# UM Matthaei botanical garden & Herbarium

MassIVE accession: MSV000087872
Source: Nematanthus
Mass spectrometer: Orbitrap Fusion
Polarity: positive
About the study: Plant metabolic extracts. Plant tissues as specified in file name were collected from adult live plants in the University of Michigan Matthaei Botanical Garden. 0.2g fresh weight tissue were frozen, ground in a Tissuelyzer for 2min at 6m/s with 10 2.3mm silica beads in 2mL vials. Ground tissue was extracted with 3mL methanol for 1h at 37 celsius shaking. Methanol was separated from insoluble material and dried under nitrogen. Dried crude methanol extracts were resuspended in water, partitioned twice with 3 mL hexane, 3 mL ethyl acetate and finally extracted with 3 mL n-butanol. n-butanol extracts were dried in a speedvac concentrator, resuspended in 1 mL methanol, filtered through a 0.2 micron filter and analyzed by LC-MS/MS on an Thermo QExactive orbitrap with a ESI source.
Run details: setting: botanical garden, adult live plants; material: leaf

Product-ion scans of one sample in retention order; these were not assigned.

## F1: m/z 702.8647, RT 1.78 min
mz[90.9771] = 0.097
mz[158.9640] = 0.158
mz[226.9513] = 1.000
mz[294.9388] = 0.054
mz[362.9261] = 0.192
mz[430.9134] = 0.061

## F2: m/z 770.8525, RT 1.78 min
mz[90.9771] = 0.098
mz[158.9641] = 0.166
mz[226.9513] = 1.000
mz[294.9388] = 0.054
mz[362.9260] = 0.241
mz[430.9135] = 0.119

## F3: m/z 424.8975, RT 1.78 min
mz[90.9771] = 0.528
mz[108.9403] = 0.026
mz[158.9645] = 0.032
mz[220.9346] = 1.000
mz[288.9219] = 0.847
mz[346.9148] = 0.031

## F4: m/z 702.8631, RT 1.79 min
mz[158.9640] = 0.122
mz[226.9512] = 1.000
mz[294.9387] = 0.086
mz[362.9260] = 0.313
mz[430.9136] = 0.145

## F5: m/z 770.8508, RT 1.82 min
mz[158.9640] = 0.163
mz[226.9514] = 1.000
mz[294.9387] = 0.074
mz[362.9277] = 0.283
mz[430.9139] = 0.123
mz[751.4991] = 0.068

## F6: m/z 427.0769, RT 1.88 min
mz[114.1279] = 0.036
mz[131.1543] = 0.048
mz[157.1338] = 0.097
mz[219.0172] = 0.039
mz[243.0177] = 0.041
mz[261.0280] = 0.326
mz[265.0228] = 0.056
mz[279.0385] = 0.156
mz[289.1905] = 0.033
mz[291.0377] = 0.085
mz[319.2012] = 0.255
mz[321.0489] = 0.161
mz[355.2023] = 0.057
mz[361.2102] = 0.039
mz[373.2122] = 0.271
mz[391.2219] = 0.306
mz[409.2331] = 1.000
mz[427.0768] = 0.142

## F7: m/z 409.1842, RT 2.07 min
mz[117.9394] = 0.010
mz[123.1493] = 0.010
mz[127.0372] = 0.010
mz[228.2310] = 0.020
mz[229.2348] = 0.053
mz[246.2428] = 0.058
mz[247.1336] = 0.029
mz[247.2460] = 0.199
mz[297.2366] = 0.016
mz[336.6852] = 0.020
mz[404.9503] = 0.012
mz[409.1834] = 1.000

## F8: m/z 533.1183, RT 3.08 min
mz[65.0363] = 0.027
mz[228.2190] = 0.031
mz[237.0264] = 0.033
mz[318.7291] = 0.040
mz[323.1206] = 0.031
mz[336.6739] = 0.075
mz[336.7243] = 0.029
mz[354.2578] = 0.035
mz[355.0701] = 0.936
mz[373.0803] = 1.000
mz[426.9341] = 0.035
mz[453.9477] = 0.032
mz[487.1125] = 0.735

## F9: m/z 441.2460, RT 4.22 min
mz[77.2199] = 0.013
mz[86.7066] = 0.015
mz[91.7741] = 0.013
mz[101.7443] = 0.017
mz[122.2640] = 0.016
mz[135.5017] = 0.018
mz[201.0370] = 0.265
mz[203.0519] = 0.134
mz[441.2471] = 1.000

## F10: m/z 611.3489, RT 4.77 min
mz[163.0390] = 0.217
mz[165.0882] = 0.194
mz[195.0988] = 0.650
mz[207.0991] = 0.474
mz[223.1298] = 0.477
mz[225.1093] = 0.421
mz[227.1255] = 0.288
mz[237.1095] = 0.473
mz[253.1402] = 0.523
mz[267.1198] = 0.230
mz[283.1505] = 0.513
mz[293.1837] = 0.208
mz[311.1930] = 0.208
mz[315.1769] = 0.212
mz[396.1741] = 0.345
mz[439.2171] = 1.000
mz[471.2460] = 0.363
mz[515.2689] = 0.985

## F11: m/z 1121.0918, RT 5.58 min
mz[189.1637] = 0.040
mz[191.1793] = 0.374
mz[192.1828] = 0.045
mz[201.1637] = 0.052
mz[203.1794] = 0.163
mz[205.1950] = 0.133
mz[217.1948] = 0.048
mz[235.1687] = 0.038
mz[247.1689] = 0.117
mz[249.1846] = 0.082
mz[261.1848] = 0.046
mz[273.0967] = 0.052
mz[305.0868] = 0.031
mz[309.1178] = 0.083
mz[393.3510] = 0.110
mz[394.3542] = 0.036
mz[439.3568] = 1.000
mz[440.3601] = 0.326

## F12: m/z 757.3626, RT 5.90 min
mz[184.0733] = 0.712
mz[185.0768] = 0.066
mz[245.0390] = 0.049
mz[287.0366] = 0.193
mz[289.0528] = 0.301
mz[293.2823] = 0.046
mz[326.1129] = 0.048
mz[336.7394] = 0.074
mz[491.2969] = 0.921
mz[493.3135] = 1.000
mz[509.3093] = 0.234
mz[532.4869] = 0.044
mz[533.3133] = 0.095
mz[551.3268] = 0.048
mz[577.2998] = 0.243
mz[671.3663] = 0.068
mz[713.3685] = 0.381
mz[757.3607] = 0.886

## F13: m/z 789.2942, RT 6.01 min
mz[104.8920] = 0.052
mz[128.1332] = 0.056
mz[336.6886] = 0.074
mz[427.3225] = 0.068
mz[446.1060] = 0.061
mz[493.1330] = 0.060
mz[535.1432] = 0.176
mz[579.1307] = 0.128
mz[663.4737] = 0.065
mz[703.2873] = 0.116
mz[745.3030] = 0.944
mz[789.2947] = 1.000

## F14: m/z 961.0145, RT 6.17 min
mz[187.0576] = 0.085
mz[191.1794] = 0.445
mz[192.1828] = 0.148
mz[201.1636] = 0.094
mz[203.1795] = 0.230
mz[204.1829] = 0.089
mz[205.1954] = 0.211
mz[206.1985] = 0.091
mz[247.1690] = 0.188
mz[345.0790] = 0.268
mz[393.3514] = 0.110
mz[439.3569] = 1.000
mz[440.3601] = 0.609
mz[441.3635] = 0.407
mz[641.4020] = 0.667
mz[642.4055] = 0.106
mz[801.4391] = 0.373
mz[817.4337] = 0.254
